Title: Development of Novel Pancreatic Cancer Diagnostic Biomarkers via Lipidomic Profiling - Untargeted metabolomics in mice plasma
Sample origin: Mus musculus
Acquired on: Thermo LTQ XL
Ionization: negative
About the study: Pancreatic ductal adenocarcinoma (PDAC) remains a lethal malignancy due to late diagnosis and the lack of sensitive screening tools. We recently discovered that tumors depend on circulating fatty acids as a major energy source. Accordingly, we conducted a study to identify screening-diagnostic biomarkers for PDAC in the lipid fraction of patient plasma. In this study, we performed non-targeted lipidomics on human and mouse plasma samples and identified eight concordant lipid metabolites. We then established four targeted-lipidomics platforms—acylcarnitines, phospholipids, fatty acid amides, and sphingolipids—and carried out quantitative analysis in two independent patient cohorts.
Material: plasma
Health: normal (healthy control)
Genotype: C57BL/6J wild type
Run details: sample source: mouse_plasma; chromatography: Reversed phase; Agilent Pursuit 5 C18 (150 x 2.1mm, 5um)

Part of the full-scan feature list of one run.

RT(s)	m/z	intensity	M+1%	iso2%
424	802.6	9.7e4	44	12
426	764.5	3.3e4	45	-
429	714.5	6.9e4	43	-
429	279.2	2.0e4	-	-
429	257.2	1.2e4	-	-
431	243.2	1.5e4	-	-
434	829.6	2.9e4	-	-
435	187.0	1.2e5	-	-
435	207.0	4.5e4	-	-
436	175.0	1.0e5	-	-
437	160.9	6.8e4	-	-
438	746.5	1.4e5	-	-
440	495.3	6.5e5	29	-
440	521.3	2.4e5	-	-
440	772.5	2.1e5	47	-
440	113.0	1.6e5	-	-
440	411.4	1.4e5	-	-
441	243.2	1.1e5	-	-
441	369.3	8.8e4	-	-
442	271.2	1.5e5	-	-
443	469.3	9.9e5	31	-
443	115.3	2.3e5	-	-
443	103.0	1.8e5	-	-
443	327.3	1.8e5	-	-
443	303.2	1.7e5	-	-
443	285.2	1.6e5	-	-
443	453.4	1.5e5	-	-
443	341.3	1.5e5	-	-
443	215.0	1.5e5	-	-
444	722.5	1.7e6	43	10
444	115.3	3.3e5	-	-
444	145.9	2.7e5	-	-
444	77.2	2.3e5	-	-
444	115.3	2.1e5	-	-
444	115.3	1.8e5	-	-
444	764.5	1.7e5	-	-
444	77.2	1.6e5	-	-
444	93.4	1.3e5	-	-
444	439.4	1.3e5	-	-
444	740.5	2.0e5	-	-
444	299.3	1.5e5	-	-
444	313.3	1.4e5	-	-
445	748.5	4.4e5	43	-
446	257.2	8.6e4	-	-
447	355.3	9.1e4	-	-
448	173.0	3.8e5	-	-
448	160.9	7.1e4	-	-
448	229.2	6.5e4	-	-
451	201.1	2.6e4	-	-
452	173.1	3.7e4	-	-
452	698.5	2.4e4	-	-
453	113.0	6.9e4	-	-
453	138.0	2.4e4	-	-
456	816.6	4.1e4	-	-
459	778.6	3.2e4	-	-
459	255.2	2.1e4	-	-
460	171.0	1.9e4	-	-
466	804.6	8.7e4	45	-
466	790.5	3.0e4	49	-
471	145.0	1.3e4	-	-
473	138.0	1.7e4	-	-
473	299.3	1.4e4	-	-
476	854.6	5.2e4	51	-
476	572.4	1.7e4	-	-
477	766.5	6.0e4	47	-
478	160.9	1.8e4	-	-
480	138.0	1.8e4	-	-
489	103.0	2.1e5	-	-
489	742.5	4.6e4	42	-
489	153.0	2.2e4	-	-
489	495.3	2.2e4	-	-
490	207.0	4.1e4	-	-
491	187.0	1.3e5	-	-
491	175.0	1.0e5	-	-
491	145.0	2.3e4	-	-
492	830.6	8.8e4	48	-
494	173.0	2.9e5	-	-
494	250.1	7.8e4	-	-
494	160.9	4.0e4	-	-
494	193.0	3.9e4	-	-
494	774.5	2.7e4	-	-
494	201.0	2.7e4	-	-
494	115.3	3.4e4	-	-
494	138.0	2.6e4	-	-
496	239.1	2.5e4	-	-
500	115.3	3.8e4	-	-
500	113.0	1.3e5	-	-
501	157.0	3.5e4	-	-
501	187.1	3.0e4	-	-
501	139.0	2.5e4	-	-
506	103.0	3.3e4	-	-
506	193.0	3.3e4	-	-
506	750.5	3.0e4	-	-
507	856.6	5.2e4	-	-
508	160.9	3.7e4	-	-
510	543.5	6.6e4	37	-
511	229.2	3.9e4	-	-
513	77.2	3.9e4	-	-
513	327.3	2.9e4	-	-
513	115.3	5.7e4	-	-
513	609.6	4.7e4	-	-
513	145.9	4.6e4	-	-
513	299.3	3.8e4	-	-
513	93.4	3.7e4	-	-
514	115.3	5.5e4	-	-
514	257.2	4.3e4	-	-
514	229.1	4.2e4	-	-
514	271.2	3.9e4	-	-
516	313.3	3.7e4	-	-
516	145.1	3.1e4	-	-
517	201.1	3.4e4	-	-
518	113.0	2.5e5	-	-
518	157.0	4.6e4	-	-
518	243.2	4.4e4	-	-
518	215.1	4.1e4	-	-
518	187.1	4.0e4	-	-
518	181.0	3.8e4	-	-
518	285.2	3.8e4	-	-
518	139.0	3.7e4	-	-
518	155.0	2.8e4	-	-
518	341.3	2.6e4	-	-
518	249.0	4.5e4	-	-
526	844.6	3.6e4	-	-
526	229.1	3.1e4	-	-
530	115.3	3.0e4	-	-
533	239.1	2.9e4	-	-
533	138.0	2.8e4	-	-
533	199.0	2.3e4	-	-
536	171.0	1.6e4	-	-
539	832.6	9.1e4	-	-
540	527.4	4.3e4	-	-
541	175.0	4.3e4	-	-
541	833.6	4.0e4	-	-
541	103.0	3.1e4	-	-
541	193.0	2.8e4	-	-
541	160.9	2.7e4	-	-
542	111.0	5.5e4	-	-
545	199.0	1.9e4	-	-
547	638.6	4.3e4	-	-
548	855.7	3.3e4	-	-
548	664.6	3.5e4	-	-
554	187.1	4.3e4	-	-
554	229.2	4.3e4	-	-
554	285.2	4.0e4	-	-
554	299.3	3.6e4	-	-
554	159.1	2.3e4	-	-
559	313.3	2.9e4	-	-
560	215.1	2.6e4	-	-
564	664.6	4.3e4	-	-
564	271.2	3.8e4	-	-
564	201.1	3.3e4	-	-
564	327.3	2.7e4	-	-
567	690.6	9.6e4	42	-
569	115.3	5.0e4	-	-
570	243.2	4.0e4	-	-
572	229.2	3.8e4	-	-
577	527.4	8.2e4	-	-
577	828.7	7.7e4	57	-
577	77.2	4.1e4	-	-
577	684.6	9.8e4	51	-
577	229.2	3.4e4	-	-
578	145.9	5.0e4	-	-
578	93.4	3.8e4	-	-
578	854.7	6.4e4	-	-
581	710.6	7.7e4	-	-
583	384.9	3.3e4	-	-
584	173.1	6.5e4	-	-
584	229.1	4.1e4	-	-
584	201.1	3.5e4	-	-
586	257.2	4.1e4	-	-
586	187.1	4.0e4	-	-
586	271.2	3.7e4	-	-
586	299.3	3.6e4	-	-
592	571.5	1.6e5	39	-
592	145.9	3.5e4	-	-
592	313.3	3.0e4	-	-
596	243.2	4.2e4	-	-
596	285.2	3.6e4	-	-
596	157.0	8.4e4	-	-
596	139.0	7.2e4	-	-
602	181.0	1.5e5	-	-
602	316.9	1.3e5	-	-
602	306.9	3.1e4	-	-
603	113.0	6.9e5	-	-
603	249.0	2.4e5	-	-
603	155.0	6.2e4	-	-
603	103.0	5.7e4	-	-
603	384.9	3.8e4	-	-
603	238.9	3.8e4	-	-
603	187.1	3.5e4	-	-
603	127.0	3.3e4	-	-
613	145.1	2.2e4	-	-
616	103.0	2.3e4	-	-
617	831.7	4.5e4	48	-
618	115.3	2.6e4	-	-
619	857.7	9.2e4	57	-
619	175.0	2.2e4	-	-
620	171.0	1.8e4	-	-
626	698.6	1.0e5	42	-
627	138.0	2.4e4	-	-
631	299.3	2.5e4	-	-
631	201.1	2.4e4	-	-
633	257.2	2.7e4	-	-
633	271.2	2.5e4	-	-
634	285.2	2.6e4	-	-
638	187.1	3.5e4	-	-
639	666.6	2.8e5	46	-
639	656.6	5.4e4	-	-
639	115.3	4.7e4	-	-
642	692.6	3.5e5	46	11
643	682.6	7.1e4	44	-
651	115.3	3.4e4	-	-
651	229.2	3.1e4	-	-
656	175.0	2.6e4	-	-
657	201.1	2.3e4	-	-
658	145.9	2.9e4	-	-
659	306.9	3.1e4	-	-
664	692.6	2.4e4	-	-
667	187.1	2.3e4	-	-
671	229.2	3.5e4	-	-
681	712.6	8.3e4	41	-
694	313.3	2.9e4	-	-
695	285.2	3.5e4	-	-
697	115.3	4.2e4	-	-
699	299.3	3.6e4	-	-
699	145.9	3.5e4	-	-
700	680.6	1.9e5	40	-
700	670.6	4.6e4	-	-
700	257.2	3.4e4	-	-
700	243.2	3.3e4	-	-
706	599.5	2.6e5	40	-
708	238.9	4.7e4	-	-
712	316.9	1.7e5	-	-
712	384.9	6.5e4	-	-
712	306.9	4.4e4	-	-
721	175.0	3.1e4	-	-
724	201.1	2.3e4	-	-
724	141.0	2.4e4	-	-
733	157.0	8.6e4	-	-
733	169.0	8.5e4	-	-
733	229.2	4.0e4	-	-
733	243.2	3.7e4	-	-
733	299.3	3.5e4	-	-
733	127.0	3.1e4	-	-
734	694.6	3.0e4	-	-
738	187.0	3.7e4	-	-
742	859.7	3.9e4	-	-
748	138.0	2.3e4	-	-
752	271.2	3.1e4	-	-
753	187.1	3.3e4	-	-
753	229.2	3.2e4	-	-
760	175.0	3.3e4	-	-
763	685.6	3.8e4	-	-
764	694.6	3.3e5	45	-
768	684.6	8.7e4	-	-
768	696.6	3.9e4	-	-
768	115.3	3.6e4	-	-
783	115.3	3.4e4	-	-
783	285.2	3.1e4	-	-
783	299.3	2.9e4	-	-
783	271.2	2.6e4	-	-
794	257.2	3.1e4	-	-
794	243.2	2.8e4	-	-
794	313.3	2.7e4	-	-
798	229.1	2.7e4	-	-
809	271.2	2.7e4	-	-
809	187.0	2.4e4	-	-
817	313.3	2.3e4	-	-
821	187.0	2.0e4	-	-
828	115.3	3.0e4	-	-
852	115.3	3.0e4	-	-
853	627.6	1.1e5	42	-
866	173.1	2.7e4	-	-
866	229.1	2.5e4	-	-
869	299.3	2.7e4	-	-
873	115.3	2.8e4	-	-
874	452.9	2.3e4	-	-
874	187.0	2.3e4	-	-
874	313.3	2.2e4	-	-
885	115.3	2.7e4	-	-
898	173.1	2.8e4	-	-
898	243.2	2.7e4	-	-
898	271.2	2.4e4	-	-
906	452.9	2.8e4	-	-
906	115.3	2.6e4	-	-
907	271.2	2.5e4	-	-
939	257.2	2.3e4	-	-
954	271.2	2.2e4	-	-
960	243.2	2.3e4	-	-
960	187.0	2.0e4	-	-
967	299.3	2.2e4	-	-
971	257.2	2.7e4	-	-
971	452.9	2.3e4	-	-
979	115.3	3.1e4	-	-
979	187.0	2.4e4	-	-
982	257.2	2.4e4	-	-
990	173.1	3.5e4	-	-
990	257.2	2.6e4	-	-
990	285.2	2.4e4	-	-
994	115.3	3.2e4	-	-
994	452.9	2.7e4	-	-
999	187.0	2.1e4	-	-
1004	452.9	2.5e4	-	-
1015	115.3	2.8e4	-	-
1016	105.0	2.3e4	-	-
1025	139.0	1.5e5	-	-
1025	103.0	8.9e4	-	-
1025	97.0	5.0e4	-	-
1025	105.0	2.9e4	-	-
1034	219.0	3.2e4	-	-
1040	229.0	2.9e4	-	-
1050	130.0	5.2e4	-	-
1051	316.9	6.8e5	-	-
1051	384.9	2.9e5	-	-
1051	452.9	9.9e4	-	-
1051	306.9	6.4e4	-	-
1053	113.0	1.8e6	-	-
1053	249.0	1.1e6	-	-
1053	181.0	5.8e5	-	-
1053	155.0	3.3e5	-	-
1053	129.0	1.1e5	-	-
1057	227.0	2.1e5	-	-
1057	378.9	1.3e5	-	-
1057	295.0	1.0e5	-	-
1057	238.9	7.6e4	-	-
1057	269.0	6.7e4	-	-
1057	310.9	1.8e5	-	-
1059	159.0	3.9e5	-	-
1060	242.9	4.4e5	-	-
1062	159.0	3.9e5	-	-
1064	175.0	1.6e6	-	-
1064	304.9	3.7e5	-	-
1064	161.0	2.8e5	-	-
1064	189.0	2.6e5	-	-
1064	262.9	1.0e5	-	-
1064	145.0	8.3e4	-	-
1064	160.0	6.6e4	-	-
1064	288.9	2.6e5	-	-
1064	164.9	1.1e5	-	-
1064	173.0	8.3e4	-	-
1064	131.0	5.2e4	-	-
1065	147.0	6.0e4	-	-
1065	278.9	5.0e4	-	-
1066	139.0	6.7e4	-	-
1078	130.0	3.8e4	-	-
1083	147.0	2.8e4	-	-
1101	238.9	3.8e4	-	-
1115	254.9	3.1e4	-	-
1126	378.9	2.8e4	-	-
1148	219.0	2.7e4	-	-
1158	378.9	3.0e4	-	-
1180	219.0	2.9e4	-	-
